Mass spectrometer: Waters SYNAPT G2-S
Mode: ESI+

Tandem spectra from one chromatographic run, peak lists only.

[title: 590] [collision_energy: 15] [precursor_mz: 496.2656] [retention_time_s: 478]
# Product m/z;I(rel)
259.7945;4
286.2609;6
298.8882;5
303.1349;4
354.7561;5
364.4162;4
380.8860;5
421.3398;4
463.2514;5
496.2673;100

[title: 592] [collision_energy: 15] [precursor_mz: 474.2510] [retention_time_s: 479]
# Product m/z;I(rel)
278.8200;19
350.1497;18
377.1121;17
383.1046;17
396.2872;14
417.4348;17
431.0407;15
449.1959;16
472.3340;14
474.2546;100

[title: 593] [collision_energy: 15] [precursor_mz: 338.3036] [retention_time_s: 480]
# Product m/z;I(rel)
119.0857;85
123.1186;80
133.1010;72
186.0162;52
195.1018;100
209.1100;49
247.1061;77
247.2985;83
279.1347;52
286.2387;100

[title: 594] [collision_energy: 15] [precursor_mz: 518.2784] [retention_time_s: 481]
# Product m/z;I(rel)
167.9198;100
189.1650;42
224.0315;47
243.2188;62
297.8497;43
472.5333;64
474.8573;55
488.1602;55
495.3038;53
495.7124;47

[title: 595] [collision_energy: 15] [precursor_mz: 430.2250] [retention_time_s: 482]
# Product m/z;I(rel)
152.9902;73
260.8098;48
267.1985;64
273.0560;100
277.1384;67
281.1441;85
302.8154;61
347.8130;61
386.0948;55
386.4547;70

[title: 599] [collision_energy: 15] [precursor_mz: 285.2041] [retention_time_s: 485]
# Product m/z;I(rel)
152.0602;58
156.9792;51
168.8866;59
174.8614;88
176.8582;49
180.8704;100
217.8816;88
221.8376;98
236.1498;59
268.3010;56

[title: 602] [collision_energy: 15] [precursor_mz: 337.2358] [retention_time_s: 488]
# Product m/z;I(rel)
111.9388;95
162.7967;82
163.0426;100
163.1794;96
195.9080;73
271.2939;76
294.7992;78
302.8307;98
317.0272;76
331.1631;87

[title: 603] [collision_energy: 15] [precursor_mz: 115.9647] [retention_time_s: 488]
# Product m/z;I(rel)
100.9259;53
107.7563;100

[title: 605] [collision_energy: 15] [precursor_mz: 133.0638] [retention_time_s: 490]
# Product m/z;I(rel)
128.9583;42
131.0364;100

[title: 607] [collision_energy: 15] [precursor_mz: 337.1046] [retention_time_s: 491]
# Product m/z;I(rel)
133.9370;81
145.1062;66
178.9585;66
192.8591;69
228.9763;86
247.8275;69
277.8556;73
284.1676;78
297.2981;100
317.7394;70

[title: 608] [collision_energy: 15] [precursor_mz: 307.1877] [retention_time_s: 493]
# Product m/z;I(rel)
135.0126;100
141.9066;30
166.0819;40
175.1149;70
176.9889;56
181.1008;40
208.9000;28
215.8863;34
233.0936;32
268.9129;38

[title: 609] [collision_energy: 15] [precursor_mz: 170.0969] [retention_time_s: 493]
# Product m/z;I(rel)
132.0555;24
144.0796;25
144.0879;34
153.0673;46
156.0820;24
159.0930;100

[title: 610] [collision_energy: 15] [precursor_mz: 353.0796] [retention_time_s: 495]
# Product m/z;I(rel)
128.0615;47
131.0140;100
162.8809;35
164.8731;53
164.9312;37
165.8763;45
240.0733;61
254.0872;37
324.1924;47

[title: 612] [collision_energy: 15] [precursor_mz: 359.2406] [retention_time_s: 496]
# Product m/z;I(rel)
146.1073;1
175.8784;1
235.8300;1
295.9745;1
312.1933;1
320.0700;1
339.8485;1
345.2033;1
347.8359;1
359.2403;100

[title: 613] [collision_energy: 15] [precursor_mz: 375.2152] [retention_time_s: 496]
# Product m/z;I(rel)
140.8740;32
173.0314;41
241.1548;45
249.1477;36
301.0876;38
312.3293;47
316.1096;37
346.6970;100
363.4034;32
375.2182;99

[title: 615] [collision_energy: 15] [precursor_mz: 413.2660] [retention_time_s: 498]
# Product m/z;I(rel)
156.9939;53
226.1640;100
235.2757;44
268.8048;87
282.8251;62
288.9914;58
290.1052;100
301.3568;64
346.7444;60
400.0817;40

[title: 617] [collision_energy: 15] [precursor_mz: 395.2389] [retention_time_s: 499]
# Product m/z;I(rel)
235.0035;32
245.8299;18
261.0098;17
281.3066;17
287.1038;20
289.0916;20
308.2221;22
358.0237;100
372.0465;24
381.3972;20

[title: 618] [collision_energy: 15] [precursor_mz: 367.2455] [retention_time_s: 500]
# Product m/z;I(rel)
115.9639;85
135.0928;55
156.0697;62
282.2710;52
289.2120;55
291.3629;52
321.2451;70
329.2013;62
335.1161;65
346.2773;100

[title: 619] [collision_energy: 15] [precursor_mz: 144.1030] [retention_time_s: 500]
# Product m/z;I(rel)
100.9610;100

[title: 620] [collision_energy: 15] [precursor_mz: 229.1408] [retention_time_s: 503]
# Product m/z;I(rel)
104.9542;32
131.0873;35
141.0737;73
145.0630;52
147.0948;42
148.0919;33
174.1266;23
229.1412;100

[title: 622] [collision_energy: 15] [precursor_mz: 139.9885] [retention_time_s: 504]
# Product m/z;I(rel)
100.9676;40
101.9564;21
108.8709;31
120.8939;22
130.1349;48
130.9288;30
134.1489;100

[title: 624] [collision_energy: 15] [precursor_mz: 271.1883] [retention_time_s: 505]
# Product m/z;I(rel)
115.0517;25
145.1049;42
150.0537;27
156.0846;30
167.0747;27
169.0763;33
201.1623;28
213.1287;31
214.1297;100
228.1490;39

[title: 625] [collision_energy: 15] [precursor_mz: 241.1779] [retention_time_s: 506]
# Product m/z;I(rel)
106.0660;59
117.0588;100
119.0631;53
142.0788;40

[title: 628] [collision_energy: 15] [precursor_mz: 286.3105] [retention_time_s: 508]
# Product m/z;I(rel)
121.0661;79
158.0993;42
160.8549;57
186.0907;70
186.8844;55
198.0225;57
213.0796;100
264.9928;58
268.2998;49
286.3126;53

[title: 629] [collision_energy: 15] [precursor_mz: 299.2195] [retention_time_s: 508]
# Product m/z;I(rel)
131.0888;66
157.8631;26
165.0937;100
174.8641;31
185.1526;26
186.0383;24
197.1161;31
215.8911;37
279.0920;47
294.0113;29

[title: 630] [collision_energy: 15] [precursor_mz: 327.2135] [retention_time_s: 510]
# Product m/z;I(rel)
136.8793;98
152.0636;83
173.1346;46
209.8762;46
222.0341;44
226.1212;75
229.0985;100
252.2538;56
292.0655;60
312.3232;67

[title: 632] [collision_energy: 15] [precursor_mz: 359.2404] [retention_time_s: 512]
# Product m/z;I(rel)
192.8873;16
200.0063;11
231.9619;24
265.9774;16
266.8642;16
279.9067;15
295.1404;11
303.8729;14
334.3221;15
359.2407;100

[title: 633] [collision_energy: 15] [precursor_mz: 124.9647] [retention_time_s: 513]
# Product m/z;I(rel)
101.0972;100

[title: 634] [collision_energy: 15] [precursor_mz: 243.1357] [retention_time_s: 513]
# Product m/z;I(rel)
110.0731;31
140.0005;37
188.1065;76
227.1163;65
227.1318;100
229.0788;29

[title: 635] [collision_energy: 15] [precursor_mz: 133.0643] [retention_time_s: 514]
# Product m/z;I(rel)
100.9575;100
104.9555;42
118.9627;47
133.0611;53

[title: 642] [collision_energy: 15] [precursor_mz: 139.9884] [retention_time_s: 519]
# Product m/z;I(rel)
112.0459;100
113.0697;69
113.1001;46
117.1500;52
136.1674;40

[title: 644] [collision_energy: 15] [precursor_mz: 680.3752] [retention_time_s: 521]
# Product m/z;I(rel)
185.1138;94
200.8605;73
230.1525;88
300.7650;97
329.8202;100
341.0164;79
479.7500;82
526.7397;73
535.2448;79
609.7895;73

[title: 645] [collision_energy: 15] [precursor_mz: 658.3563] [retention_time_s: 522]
# Product m/z;I(rel)
227.0938;61
320.8638;67
388.8498;61
396.8485;72
433.1204;86
461.0221;100
482.8287;67
579.2202;78
583.6286;69
612.9289;64

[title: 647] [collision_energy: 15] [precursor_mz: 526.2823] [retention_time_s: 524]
# Product m/z;I(rel)
186.0905;5
303.6815;7
328.2422;5
355.2386;5
371.2909;5
377.2877;5
443.7547;5
497.9217;5
521.5363;6
526.2841;100

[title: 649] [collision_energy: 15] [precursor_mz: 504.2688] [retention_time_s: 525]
# Product m/z;I(rel)
227.1279;14
265.1817;11
375.1981;13
389.6886;13
414.7108;27
461.2690;20
469.8456;13
477.4720;19
491.7737;14
504.2678;100

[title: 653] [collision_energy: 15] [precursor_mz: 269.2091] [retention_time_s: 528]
# Product m/z;I(rel)
134.0997;51
142.0748;100
147.0703;73
166.1026;83
174.0675;76
211.0591;51
229.1734;56
249.0299;88
249.7480;51
269.2066;81

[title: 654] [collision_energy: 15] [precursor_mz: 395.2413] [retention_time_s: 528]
# Product m/z;I(rel)
138.0939;20
143.0095;28
184.0685;26
187.8663;29
299.1637;26
301.0115;20
303.2347;25
349.2369;100
363.0739;22
381.2187;28

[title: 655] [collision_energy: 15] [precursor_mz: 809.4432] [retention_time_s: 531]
# Product m/z;I(rel)
295.0392;57
381.7479;45
440.1442;65
477.8666;47
538.6455;86
581.7014;43
611.2842;100
629.9174;49
710.7757;57
809.4456;57

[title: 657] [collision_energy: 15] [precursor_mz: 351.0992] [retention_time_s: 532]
# Product m/z;I(rel)
148.1006;63
171.1530;63
187.0618;86
209.8621;63
221.9904;70
230.1383;76
247.9014;66
308.9699;87
319.8593;70
340.7487;100

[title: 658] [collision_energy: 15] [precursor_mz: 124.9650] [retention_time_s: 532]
# Product m/z;I(rel)
124.0860;88
124.0908;100

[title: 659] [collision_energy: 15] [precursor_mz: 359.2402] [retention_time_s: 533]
# Product m/z;I(rel)
119.0881;17
122.9722;11
159.1151;12
224.0339;9
252.8663;10
296.3181;41
297.1148;8
320.3277;11
359.2369;100
359.2453;54

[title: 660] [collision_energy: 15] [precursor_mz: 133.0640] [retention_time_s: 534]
# Product m/z;I(rel)
106.0424;45
118.9643;61
119.9566;65
120.0668;77
121.0894;100

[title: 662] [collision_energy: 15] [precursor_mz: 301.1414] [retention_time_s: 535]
# Product m/z;I(rel)
104.0500;100
131.0239;71
136.1433;49
158.9264;76
171.9344;50
207.9058;63
242.0816;86
266.2436;54
277.7791;64
292.2650;49

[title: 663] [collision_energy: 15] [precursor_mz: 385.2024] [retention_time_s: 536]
# Product m/z;I(rel)
123.0811;46
190.0610;38
297.1150;42
313.7599;38
324.8364;100
326.1036;48
337.3115;38
339.2825;90
372.6637;42
373.0954;38

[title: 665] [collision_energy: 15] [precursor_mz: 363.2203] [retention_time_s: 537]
# Product m/z;I(rel)
136.9023;100
145.9560;53
147.0918;76
198.1025;100
209.2191;78
210.1542;62
238.1464;36
267.1112;80
298.2366;53
305.8531;44

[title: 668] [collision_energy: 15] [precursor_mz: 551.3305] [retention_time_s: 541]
# Product m/z;I(rel)
119.0194;9
130.1024;7
244.8404;12
280.7858;7
324.8426;12
339.1591;7
347.7747;7
421.2363;8
456.1200;7
551.3295;100

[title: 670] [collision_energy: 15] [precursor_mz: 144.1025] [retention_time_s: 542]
# Product m/z;I(rel)
143.0731;48
144.0812;100

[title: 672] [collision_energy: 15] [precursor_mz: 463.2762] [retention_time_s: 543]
# Product m/z;I(rel)
220.0617;42
266.1178;52
282.0415;47
314.2727;39
362.0298;46
371.2103;45
394.4706;39
439.1406;39
456.8597;47
463.2756;100

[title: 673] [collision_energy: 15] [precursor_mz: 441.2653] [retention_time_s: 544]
# Product m/z;I(rel)
167.9912;13
184.8884;32
200.0355;13
267.2735;100
320.7878;13
322.9670;15
356.1915;14
375.2006;13
386.2921;13
441.2623;52

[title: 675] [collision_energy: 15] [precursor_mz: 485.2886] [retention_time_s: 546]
# Product m/z;I(rel)
194.8469;85
200.8621;59
227.1966;59
234.9552;74
271.8751;79
284.8160;100
328.8405;65
353.1687;68
386.8421;62
401.4333;68

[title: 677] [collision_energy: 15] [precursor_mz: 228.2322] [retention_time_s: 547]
# Product m/z;I(rel)
116.1055;29
125.9096;32
143.0602;34
145.0883;38
156.0559;30
157.0617;42
189.2221;30
200.0519;30
210.9510;33
228.2341;100

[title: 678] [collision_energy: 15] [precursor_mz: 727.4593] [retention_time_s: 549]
# Product m/z;I(rel)
173.0457;7
214.9880;7
402.7743;7
423.1808;8
448.7971;8
459.3016;6
601.0564;9
637.6630;7
648.3699;6
727.4587;100

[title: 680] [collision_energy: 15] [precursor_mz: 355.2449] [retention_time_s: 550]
# Product m/z;I(rel)
112.9898;93
137.9787;70
165.1167;43
165.8734;41
181.0665;34
200.8622;50
213.1079;64
236.9305;34
255.0913;39
314.2199;100

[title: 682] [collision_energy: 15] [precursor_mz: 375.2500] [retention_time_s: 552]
# Product m/z;I(rel)
106.9683;2
122.9570;2
175.9751;2
181.9713;2
218.1304;2
276.7653;4
286.1739;2
325.0255;3
333.3197;2
375.2507;100

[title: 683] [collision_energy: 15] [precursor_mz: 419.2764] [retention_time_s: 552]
# Product m/z;I(rel)
184.8914;3
199.0927;3
352.4337;2
372.4544;3
376.2561;2
379.1137;21
381.2255;2
381.8899;4
384.3503;2
419.2774;100

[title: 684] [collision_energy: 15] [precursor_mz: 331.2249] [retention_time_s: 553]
# Product m/z;I(rel)
103.0554;46
180.8538;37
200.1039;39
212.2378;37
240.2700;41
245.1152;54
258.0007;43
272.1583;41
285.3020;65
331.2266;100

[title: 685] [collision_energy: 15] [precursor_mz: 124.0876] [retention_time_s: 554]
# Product m/z;I(rel)
124.0881;100

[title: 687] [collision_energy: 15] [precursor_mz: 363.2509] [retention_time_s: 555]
# Product m/z;I(rel)
104.9921;61
158.8410;70
212.8081;66
218.9866;63
219.9189;63
254.7273;66
304.6748;70
312.0262;80
319.9501;75
363.2543;100

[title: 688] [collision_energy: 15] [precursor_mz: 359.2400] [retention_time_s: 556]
# Product m/z;I(rel)
158.9796;5
160.0648;4
172.1153;5
219.0480;100
237.8403;6
259.9917;5
276.7859;7
281.2524;6
307.9591;6
359.2356;14

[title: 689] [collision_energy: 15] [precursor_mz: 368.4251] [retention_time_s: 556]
# Product m/z;I(rel)
135.0293;18
200.0436;17
227.0247;20
259.2416;20
274.7278;18
288.0978;21
325.2110;23
366.0931;22
368.4199;69
368.4279;100
